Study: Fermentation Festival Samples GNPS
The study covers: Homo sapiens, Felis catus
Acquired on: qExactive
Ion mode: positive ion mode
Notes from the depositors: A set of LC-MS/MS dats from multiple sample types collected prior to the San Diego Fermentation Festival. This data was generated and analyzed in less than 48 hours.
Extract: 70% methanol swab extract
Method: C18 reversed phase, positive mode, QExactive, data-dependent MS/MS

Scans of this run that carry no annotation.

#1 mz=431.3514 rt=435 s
Intense (above 50% of base peak): 135.1166 / 275.2725
Moderate (10-50%): 107.0855 / 109.1014 / 121.1013 / 123.1168 / 137.1328 / 149.1321 / 159.1159 / 163.1477 / 177.1634 / 385.3456 / 413.3313 / 413.3853

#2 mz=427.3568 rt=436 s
Intense (above 50% of base peak): 109.1014 / 121.1012 / 205.1947 / 427.3568
Moderate (10-50%): 107.0857 / 123.1169 / 135.1167 / 137.1323 / 149.1323 / 153.0907 / 163.1477 / 203.1790 / 217.1945 / 231.2103

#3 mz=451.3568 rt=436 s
Intense (above 50% of base peak): 187.1479 / 201.1635 / 203.1791 / 391.3351
Moderate (10-50%): 107.0857 / 109.1014 / 121.1012 / 137.1323 / 147.1165 / 175.1479 / 177.1636 / 189.1634 / 215.1790 / 241.1946

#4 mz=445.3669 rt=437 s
Intense (above 50% of base peak): 109.1014 / 409.3456 / 427.3566
Moderate (10-50%): 107.0857 / 123.1170 / 135.1169 / 145.1011 / 147.1164 / 159.1167 / 173.0956 / 269.1892 / 381.3506 / 391.3337 / 445.3685

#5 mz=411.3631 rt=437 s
Intense (above 50% of base peak): 109.1013 / 159.1165 / 161.1320 / 173.1323 / 393.3514 / 411.3622
Moderate (10-50%): 107.0857 / 121.1013 / 123.1167 / 147.1164 / 157.1010 / 187.1479 / 199.1480 / 253.1945

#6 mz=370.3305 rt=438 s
Intense (above 50% of base peak): 335.2939
Moderate (10-50%): 109.1015 / 121.1013 / 135.1168 / 239.2359 / 289.2886 / 307.2995 / 353.3057
Faint (below 10%): 107.0858 / 111.1167 / 123.1169 / 137.1329 / 149.1319 / 151.1481

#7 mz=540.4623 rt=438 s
Intense (above 50% of base peak): 138.0911 / 156.1018 / 522.4518
Moderate (10-50%): 126.0915 / 139.0756 / 174.1123 / 499.3774 / 540.4634
Faint (below 10%): 110.0967 / 111.0805 / 119.0854 / 120.0817 / 121.0649 / 313.2788

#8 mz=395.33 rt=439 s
Intense (above 50% of base peak): 133.1010 / 145.1010 / 147.1166 / 159.1166
Moderate (10-50%): 105.0703 / 107.0859 / 109.1015 / 123.1169 / 157.1010 / 161.1323 / 173.1324 / 199.1475 / 213.1636 / 255.2102

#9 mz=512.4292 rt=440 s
Intense (above 50% of base peak): 138.0910 / 156.1016
Moderate (10-50%): 121.0648 / 126.0913 / 139.0750 / 154.0858 / 174.1122 / 494.4187 / 512.4336
Faint (below 10%): 110.0966 / 111.0806 / 120.0809 / 476.4095

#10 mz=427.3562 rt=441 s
Intense (above 50% of base peak): 427.3569
Moderate (10-50%): 109.1014 / 123.1167 / 135.1166 / 137.1324 / 145.1009 / 147.1165 / 159.1167 / 161.1323 / 381.3511 / 409.3462
Faint (below 10%): 121.1010 / 149.1325 / 163.1480

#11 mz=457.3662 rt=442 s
Intense (above 50% of base peak): 439.3564
Moderate (10-50%): 109.1014 / 123.1169 / 137.1323 / 175.1479 / 221.1529 / 243.2103 / 301.2156 / 303.2311 / 393.3512 / 411.3613 / 421.3459
Faint (below 10%): 245.2257 / 315.2311

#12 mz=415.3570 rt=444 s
Intense (above 50% of base peak): 415.3562
Moderate (10-50%): 107.0858 / 109.1013 / 145.1009 / 159.1164 / 257.1895 / 379.3352 / 397.3470
Faint (below 10%): 123.1169 / 133.1013 / 135.1166 / 163.1477 / 185.1318 / 229.1575

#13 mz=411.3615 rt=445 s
Intense (above 50% of base peak): 109.0650 / 411.3625
Moderate (10-50%): 107.0858 / 109.1014 / 121.1010 / 123.1170 / 127.0752 / 133.1008 / 135.1165 / 157.1012 / 159.1167 / 161.1322 / 163.1480 / 393.3510

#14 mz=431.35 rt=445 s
Intense (above 50% of base peak): 431.3511
Moderate (10-50%): 107.0859 / 109.1017 / 123.1169 / 133.1007 / 135.1168 / 147.1166 / 159.1162 / 161.1319 / 227.1783 / 273.1839 / 367.3344 / 413.3408
Faint (below 10%): 145.1007

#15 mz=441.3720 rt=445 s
Intense (above 50% of base peak): 203.1792 / 441.3743
Moderate (10-50%): 107.0858 / 109.1014 / 121.1012 / 123.1169 / 135.1166 / 137.1323 / 147.1166 / 149.1324 / 175.1478 / 205.1584 / 217.1948 / 423.3628

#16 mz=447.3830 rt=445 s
Intense (above 50% of base peak): 393.3511 / 411.3618
Moderate (10-50%): 109.1014 / 123.1170 / 135.1168 / 147.1169 / 149.1323 / 157.1009 / 159.1167 / 175.1112 / 271.2054 / 303.2676 / 383.3678 / 429.3726

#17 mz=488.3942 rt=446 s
Intense (above 50% of base peak): 109.0650 / 151.0751
Moderate (10-50%): 111.0441 / 129.0544 / 139.0751 / 169.0857 / 215.1275 / 313.2726 / 453.3571
Faint (below 10%): 123.0804 / 127.0755 / 141.0906 / 159.1016 / 189.1115

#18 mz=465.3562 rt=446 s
Intense (above 50% of base peak): 111.0810 / 181.1225 / 209.1172
Moderate (10-50%): 109.0647 / 109.1016 / 121.1014 / 149.0963 / 163.1113 / 303.0489
Faint (below 10%): 107.0856 / 110.9233 / 119.0858 / 125.0596

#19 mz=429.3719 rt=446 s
Intense (above 50% of base peak): 411.3613 / 429.3712
Moderate (10-50%): 107.0861 / 109.1013 / 111.1172 / 123.1167 / 135.1167 / 147.1163 / 157.1010 / 159.1169 / 161.1323 / 175.1117 / 303.2682 / 393.3502

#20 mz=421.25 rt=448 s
Intense (above 50% of base peak): 357.2079
Moderate (10-50%): 327.2676 / 335.1661 / 337.1815 / 339.1970 / 355.1924 / 375.2186
Faint (below 10%): 109.1000 / 121.1011 / 133.1010 / 283.2052 / 313.2524 / 393.3130 / 403.3352

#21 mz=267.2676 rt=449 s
Intense (above 50% of base peak): 109.1013
Moderate (10-50%): 111.1171 / 123.1168
Faint (below 10%): 137.1320 / 158.0177 / 210.9067

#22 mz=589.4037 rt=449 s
Intense (above 50% of base peak): 333.1667 / 589.4045
Moderate (10-50%): 413.3680 / 449.3198
Faint (below 10%): 109.1012 / 139.8938 / 261.1438 / 333.1307 / 347.7881 / 411.3600

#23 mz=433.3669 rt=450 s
Intense (above 50% of base peak): 121.0649 / 415.3560
Moderate (10-50%): 109.1013 / 121.1015 / 159.1164 / 161.0963 / 173.1329 / 339.3045 / 355.3350 / 357.3144 / 397.3459
Faint (below 10%): 133.1012 / 147.1165 / 187.1476

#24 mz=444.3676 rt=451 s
Intense (above 50% of base peak): 125.0597 / 143.0701
Moderate (10-50%): 109.1014
Faint (below 10%): 111.1171 / 113.0599 / 115.0755 / 123.1169 / 137.1322 / 267.2676

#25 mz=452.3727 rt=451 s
Intense (above 50% of base peak): 434.3623
Moderate (10-50%): 196.1328 / 404.3510
Faint (below 10%): 154.1227 / 155.1064 / 180.1385 / 416.3513

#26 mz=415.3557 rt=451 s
Intense (above 50% of base peak): 415.3563
Moderate (10-50%): 121.0649 / 175.1120 / 379.3358 / 397.3463
Faint (below 10%): 109.1013 / 111.1169 / 135.1165 / 147.1168 / 157.1007 / 159.1166 / 161.0958 / 185.1320 / 229.1585

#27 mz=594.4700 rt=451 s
Intense (above 50% of base peak): 397.3823
Moderate (10-50%): 109.1015 / 121.1013 / 123.1169 / 135.1167 / 147.1166 / 149.1324 / 161.1323 / 175.1479 / 189.1639 / 203.1790 / 215.1800 / 243.2104 / 257.2261

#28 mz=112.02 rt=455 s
Intense (above 50% of base peak): 100.9569
Moderate (10-50%): 104.9519

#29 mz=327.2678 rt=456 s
Intense (above 50% of base peak): 107.0858 / 109.1014 / 121.1012 / 133.1010 / 175.1477 / 327.2683
Moderate (10-50%): 119.0857 / 147.1171 / 159.1173 / 187.1476 / 201.1637 / 205.1586 / 219.1749 / 241.1945

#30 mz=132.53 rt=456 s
Intense (above 50% of base peak): 117.9597
Moderate (10-50%): 105.0701 / 118.9675
Faint (below 10%): 101.0111 / 115.9642 / 118.9601

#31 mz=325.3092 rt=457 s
Intense (above 50% of base peak): 107.0856 / 109.1013 / 111.0806 / 121.1013 / 125.0961 / 135.1167 / 139.1116 / 149.1324 / 153.1271 / 163.1477 / 177.1634
Moderate (10-50%): 111.1168 / 167.1431 / 181.1584

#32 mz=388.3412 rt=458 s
Intense (above 50% of base peak): 111.0442 / 129.0546 / 147.0650
Moderate (10-50%): 101.0600

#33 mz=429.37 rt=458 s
Intense (above 50% of base peak): 393.3508 / 411.3616 / 429.3716
Moderate (10-50%): 107.0857 / 109.1014 / 147.1169 / 159.1166 / 177.1271 / 199.1478 / 217.1581 / 229.1587 / 253.1944 / 257.1896 / 271.2057

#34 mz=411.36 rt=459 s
Intense (above 50% of base peak): 411.3638
Moderate (10-50%): 109.1014 / 393.3521
Faint (below 10%): 107.0858 / 121.1012 / 123.1171 / 135.1167 / 145.1013 / 147.1166 / 149.1332 / 157.1013 / 159.1173 / 253.1959 / 275.2724

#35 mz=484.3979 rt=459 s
Intense (above 50% of base peak): 101.0600 / 133.1011 / 175.1115 / 193.1221
Moderate (10-50%): 105.0700 / 113.0599 / 129.0545 / 147.1166 / 151.1115 / 157.1009 / 165.1272 / 211.1325
Faint (below 10%): 119.0855 / 125.0596

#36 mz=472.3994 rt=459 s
Intense (above 50% of base peak): 111.0806 / 153.0908
Moderate (10-50%): 113.0599
Faint (below 10%): 135.0805

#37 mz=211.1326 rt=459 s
Intense (above 50% of base peak): 101.0600 / 113.0599 / 133.1011 / 175.1118
Moderate (10-50%): 105.0702 / 119.0856 / 125.0598 / 129.0545 / 147.1166 / 151.1115 / 157.1007 / 165.1273 / 193.1221 / 211.1320

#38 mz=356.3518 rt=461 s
Intense (above 50% of base peak): 109.1015 / 111.1171 / 121.1011 / 135.1168 / 338.3416
Moderate (10-50%): 100.0760 / 107.0857 / 111.0806 / 114.0916 / 123.1166 / 125.0964 / 149.1321 / 163.1480 / 356.3512

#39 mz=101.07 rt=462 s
Intense (above 50% of base peak): 101.0713
Moderate (10-50%): 101.0607 / 101.0793

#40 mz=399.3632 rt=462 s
Intense (above 50% of base peak): 159.1168 / 381.3513
Moderate (10-50%): 107.0858 / 109.1015 / 121.1015 / 133.1010 / 135.1165 / 145.1008 / 147.1165 / 149.1326 / 161.1324 / 173.1321 / 199.1472 / 255.2101

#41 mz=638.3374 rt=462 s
Intense (above 50% of base peak): 453.1218 / 509.1844
Moderate (10-50%): 215.1428 / 223.0515 / 271.2050 / 279.1138 / 335.1764 / 621.3094
Faint (below 10%): 213.1637 / 241.0617 / 297.1254 / 397.0590 / 433.1528 / 565.2458

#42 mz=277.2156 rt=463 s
Intense (above 50% of base peak): 277.2156
Moderate (10-50%): 105.0701 / 107.0857 / 109.1012 / 119.0855 / 121.1015 / 133.1009 / 135.1170 / 147.1166 / 149.1323 / 151.1112 / 161.1320 / 163.1117 / 259.2054

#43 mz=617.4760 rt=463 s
Intense (above 50% of base peak): 617.4761
Moderate (10-50%): 319.2236 / 333.1666 / 335.2182
Faint (below 10%): 317.1745 / 317.2062 / 321.2379 / 335.1817 / 337.2346 / 361.1978 / 599.4651

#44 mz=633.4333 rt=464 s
Intense (above 50% of base peak): 633.4328
Moderate (10-50%): 349.1613 / 477.3544
Faint (below 10%): 109.1011 / 209.0783 / 235.0930 / 249.1101 / 258.0181 / 263.1242 / 477.2894 / 491.3660 / 517.3797 / 519.3616 / 615.4270

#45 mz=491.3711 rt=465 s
Intense (above 50% of base peak): 235.1301 / 491.3728
Moderate (10-50%): 189.0905
Faint (below 10%): 123.0804 / 147.0806 / 161.0963 / 207.1004

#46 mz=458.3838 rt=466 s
Intense (above 50% of base peak): 125.0597 / 143.0701
Moderate (10-50%): 109.1013
Faint (below 10%): 111.1171 / 115.0756 / 123.1167 / 281.2841 / 440.4097

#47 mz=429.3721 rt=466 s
Intense (above 50% of base peak): 429.3719
Moderate (10-50%): 393.3508 / 411.3612
Faint (below 10%): 107.0845 / 109.1013 / 123.1167 / 135.1167 / 145.1009 / 147.1167 / 157.1010 / 159.1166 / 163.1478 / 175.1115 / 253.1944

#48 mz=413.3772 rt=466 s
Intense (above 50% of base peak): 159.1165 / 395.3669
Moderate (10-50%): 105.0702 / 109.1013 / 133.1010 / 145.1010 / 147.1165 / 149.1323 / 161.1322 / 173.1323 / 201.1633 / 213.1635 / 255.2099 / 413.3790

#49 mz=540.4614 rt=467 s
Intense (above 50% of base peak): 138.0912 / 156.1017 / 522.4503
Moderate (10-50%): 126.0912 / 139.0752 / 174.1123 / 540.4619
Faint (below 10%): 108.0811 / 110.0964 / 111.0809 / 120.0808 / 121.0649 / 486.4307 / 504.4435

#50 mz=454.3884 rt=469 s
Intense (above 50% of base peak): 436.3776
Moderate (10-50%): 196.1329 / 406.3670
Faint (below 10%): 154.1224 / 155.1064 / 264.2681 / 418.3670

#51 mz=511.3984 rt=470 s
Intense (above 50% of base peak): 167.1065 / 209.1170
Moderate (10-50%): 101.0600 / 121.1014 / 129.0546 / 149.0961 / 163.1113 / 191.1065
Faint (below 10%): 107.0857 / 109.1014 / 111.0806 / 121.0648 / 145.1010 / 511.3956

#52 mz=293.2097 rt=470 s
Intense (above 50% of base peak): 151.1116
Moderate (10-50%): 163.1115 / 177.1273 / 223.1325 / 275.1995 / 293.2100
Faint (below 10%): 109.0649 / 109.1014 / 121.1014 / 123.0806 / 137.0961 / 145.1008 / 149.0960 / 165.1267

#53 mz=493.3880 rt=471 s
Intense (above 50% of base peak): 209.1169
Moderate (10-50%): 109.1013 / 121.1011 / 125.0596 / 149.0960 / 163.1112 / 191.1063 / 493.3909
Faint (below 10%): 101.0237 / 101.0601 / 107.0857 / 131.0855 / 145.1009 / 167.1068

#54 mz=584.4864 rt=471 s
Intense (above 50% of base peak): 293.2104
Moderate (10-50%): 151.1116 / 163.1117 / 177.1274 / 223.1327 / 275.1994
Faint (below 10%): 109.1013 / 135.1166 / 138.0909 / 149.0959 / 159.1165 / 227.1274 / 257.1891 / 341.3043

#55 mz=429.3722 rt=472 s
Intense (above 50% of base peak): 429.3718
Moderate (10-50%): 109.1015 / 157.1010 / 159.1166 / 175.1115 / 253.1945 / 393.3507 / 411.3612
Faint (below 10%): 107.0858 / 123.1169 / 133.1008 / 135.1166 / 147.1164 / 271.2055

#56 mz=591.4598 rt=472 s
Intense (above 50% of base peak): 591.4627
Moderate (10-50%): 307.1876 / 335.2180
Faint (below 10%): 195.0988 / 221.1138 / 235.1306 / 249.1437 / 307.1548 / 317.2079 / 335.1830 / 411.3625

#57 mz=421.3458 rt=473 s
Intense (above 50% of base peak): 217.1584
Moderate (10-50%): 173.1323 / 175.1480
Faint (below 10%): 107.0857 / 109.1014 / 119.0856 / 121.1012 / 133.1012 / 135.1169 / 159.1167 / 189.1634 / 191.1792 / 199.1480 / 421.3454

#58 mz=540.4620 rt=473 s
Intense (above 50% of base peak): 138.0911 / 156.1018 / 522.4505
Moderate (10-50%): 121.0647 / 126.0913 / 139.0753 / 174.1124 / 540.4630
Faint (below 10%): 109.0646 / 110.0965 / 111.0805 / 120.0808 / 159.1165 / 165.0909

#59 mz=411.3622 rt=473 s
Intense (above 50% of base peak): 393.3508 / 411.3615
Moderate (10-50%): 109.1014 / 121.1014 / 123.1167 / 145.1009 / 147.1167 / 157.1011 / 159.1165 / 161.1317 / 173.1321 / 175.1116 / 239.1785 / 253.1947

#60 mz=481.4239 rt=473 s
Intense (above 50% of base peak): 107.0857 / 109.1013 / 133.1011 / 147.1163
Moderate (10-50%): 119.0857 / 121.1013 / 123.1166 / 135.1167 / 149.1317 / 161.1324 / 163.1479 / 175.1481 / 179.1068 / 245.2251

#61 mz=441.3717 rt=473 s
Intense (above 50% of base peak): 107.0854 / 109.1014 / 121.1012 / 203.1792 / 423.3629 / 441.3764
Moderate (10-50%): 123.1167 / 135.1168 / 147.1166 / 189.1631 / 191.1781 / 205.1584 / 217.1948 / 221.1899

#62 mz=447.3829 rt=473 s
Intense (above 50% of base peak): 393.3508
Moderate (10-50%): 109.1014 / 135.1167 / 145.1008 / 147.1166 / 157.1008 / 159.1167 / 161.1322 / 171.1165 / 173.1325 / 175.1116 / 185.1322 / 253.1940 / 411.3635

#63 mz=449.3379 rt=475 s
Intense (above 50% of base peak): 385.2390 / 449.3380
Moderate (10-50%): 105.0339 / 149.0595 / 163.0752 / 269.2465 / 283.2624 / 365.2137 / 367.2280 / 383.2209 / 403.2502
Faint (below 10%): 109.1013 / 287.0540 / 363.1950

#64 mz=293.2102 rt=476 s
Intense (above 50% of base peak): 151.1116 / 223.1320
Moderate (10-50%): 107.0859 / 119.0856 / 121.1012 / 145.1012 / 149.0959 / 163.1116 / 177.1271 / 205.1223 / 275.2012 / 293.2099
Faint (below 10%): 123.0806 / 131.0855

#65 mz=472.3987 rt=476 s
Intense (above 50% of base peak): 125.0597 / 143.0701
Moderate (10-50%): 109.1014 / 123.1167
Faint (below 10%): 111.1169 / 113.0599 / 115.0755 / 125.1326 / 137.1323 / 151.1481 / 153.0908 / 295.2994

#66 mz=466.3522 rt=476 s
Intense (above 50% of base peak): 149.0596 / 283.2626
Moderate (10-50%): 105.0337 / 163.0751 / 269.2469

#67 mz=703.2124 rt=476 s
Intense (above 50% of base peak): 184.0730 / 356.0694 / 419.2400
Moderate (10-50%): 185.0779 / 223.0638 / 285.0103 / 286.0107 / 299.0594 / 300.0611 / 355.0692 / 359.0281 / 360.0290 / 515.3675
Faint (below 10%): 124.9996

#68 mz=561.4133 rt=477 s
Intense (above 50% of base peak): 561.4116
Moderate (10-50%): 277.1411 / 305.1721
Faint (below 10%): 133.1018 / 139.9887 / 333.2012 / 475.3766 / 559.1472

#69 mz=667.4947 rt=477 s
Intense (above 50% of base peak): 423.3616
Moderate (10-50%): 185.1536 / 284.2662 / 309.2779 / 369.2601 / 667.5009
Faint (below 10%): 123.1169 / 152.8133 / 227.1267 / 273.2198 / 283.2644 / 379.9529 / 405.3512 / 447.4729

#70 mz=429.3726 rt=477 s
Intense (above 50% of base peak): 127.0753 / 393.3509 / 411.3613
Moderate (10-50%): 109.1014 / 123.1168 / 128.0786 / 133.1010 / 135.1167 / 145.1010 / 157.1011 / 159.1166 / 175.1115 / 253.1945 / 429.3712

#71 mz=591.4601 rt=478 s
Intense (above 50% of base peak): 591.4603
Moderate (10-50%): 307.1874 / 335.2185
Faint (below 10%): 195.0986 / 221.1158 / 235.1308 / 307.1527 / 317.2098 / 411.3641 / 573.4464

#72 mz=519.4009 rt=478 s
Intense (above 50% of base peak): 235.1301 / 519.4039
Moderate (10-50%): 319.2237

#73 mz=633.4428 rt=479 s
Intense (above 50% of base peak): 633.4451
Moderate (10-50%): 211.0938 / 445.3430
Faint (below 10%): 179.1046 / 207.0988 / 221.1138 / 223.0937 / 265.1408 / 349.1624 / 423.3651

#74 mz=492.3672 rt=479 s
Intense (above 50% of base peak): 149.0595 / 309.2781
Moderate (10-50%): 105.0337
Faint (below 10%): 363.1708

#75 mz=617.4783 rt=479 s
Intense (above 50% of base peak): 333.1666 / 617.4721
Moderate (10-50%): 195.0988 / 335.2184
Faint (below 10%): 235.1301 / 315.1563

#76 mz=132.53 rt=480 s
Intense (above 50% of base peak): 117.9596
Moderate (10-50%): 115.9642 / 118.9676
Faint (below 10%): 100.0140 / 100.9572 / 101.0114 / 105.0700

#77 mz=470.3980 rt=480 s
Intense (above 50% of base peak): 411.3612
Moderate (10-50%): 109.1014 / 111.1171 / 159.1165 / 175.1115 / 203.1426 / 217.1584 / 229.1584 / 257.1892 / 271.2054 / 353.3193 / 357.3150 / 393.3506 / 429.3721

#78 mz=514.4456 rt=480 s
Intense (above 50% of base peak): 101.0600 / 149.1323 / 151.1115 / 159.1166 / 195.1376
Moderate (10-50%): 107.0857 / 113.0597 / 119.0857 / 121.0649 / 121.1013 / 133.1010 / 135.1168 / 177.1270 / 233.2261

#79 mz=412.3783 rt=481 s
Intense (above 50% of base peak): 121.1012 / 139.1116
Moderate (10-50%): 109.1013
Faint (below 10%): 111.1170 / 123.1166

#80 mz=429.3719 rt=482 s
Intense (above 50% of base peak): 175.1116 / 393.3510 / 411.3602
Moderate (10-50%): 109.1015 / 111.1171 / 123.1167 / 133.1012 / 135.1167 / 147.1169 / 157.1011 / 159.1166 / 189.1277 / 229.1585 / 429.3717

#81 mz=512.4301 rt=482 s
Intense (above 50% of base peak): 101.0600 / 133.1010 / 175.1115 / 193.1220
Moderate (10-50%): 105.0701 / 113.0598 / 129.0545 / 147.1165 / 151.1115 / 157.1009 / 165.1271 / 211.1325
Faint (below 10%): 119.0855 / 125.0598

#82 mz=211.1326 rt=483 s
Intense (above 50% of base peak): 101.0600 / 113.0598 / 133.1010 / 175.1114
Moderate (10-50%): 105.0701 / 119.0855 / 125.0597 / 129.0545 / 147.1165 / 151.1116 / 157.1010 / 165.1272 / 193.1221
Faint (below 10%): 211.1326

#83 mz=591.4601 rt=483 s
Intense (above 50% of base peak): 307.1871 / 591.4626
Moderate (10-50%): 195.0987 / 335.2180
Faint (below 10%): 335.1809

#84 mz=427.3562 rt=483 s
Intense (above 50% of base peak): 109.1013 / 135.1166 / 173.0959 / 409.3435 / 427.3565
Moderate (10-50%): 107.0855 / 111.1169 / 121.0648 / 121.1011 / 123.1166 / 145.1009 / 147.0801 / 163.1478 / 269.1893

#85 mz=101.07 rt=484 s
Intense (above 50% of base peak): 101.0713
Moderate (10-50%): 101.0609 / 101.0792
Faint (below 10%): 100.9575 / 101.1077 / 101.1152

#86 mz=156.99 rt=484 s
Intense (above 50% of base peak): 115.9642
Moderate (10-50%): 133.9747

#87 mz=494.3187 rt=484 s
Intense (above 50% of base peak): 309.1043 / 365.1669
Moderate (10-50%): 253.0419
Faint (below 10%): 421.2295

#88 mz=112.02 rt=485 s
Intense (above 50% of base peak): 100.9568
Moderate (10-50%): 104.9519 / 107.0125

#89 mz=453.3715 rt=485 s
Intense (above 50% of base peak): 137.1323 / 393.3507
Moderate (10-50%): 109.1014 / 123.1168 / 149.1322 / 173.1322 / 175.1478 / 201.1634 / 203.1791 / 213.1635 / 215.1792 / 241.1947 / 243.2101 / 255.2102

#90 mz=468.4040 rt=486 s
Intense (above 50% of base peak): 135.1167 / 177.1271
Moderate (10-50%): 107.0857 / 121.0647 / 133.1010 / 149.1323 / 159.1167 / 195.1378
Faint (below 10%): 101.0601 / 121.1012 / 135.0802 / 139.0751

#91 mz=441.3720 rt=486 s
Intense (above 50% of base peak): 109.1014 / 121.1012 / 123.1169 / 441.3718
Moderate (10-50%): 107.0857 / 133.1010 / 135.1167 / 137.1323 / 147.1166 / 149.1324 / 175.1481 / 245.2260 / 257.2256 / 271.2415
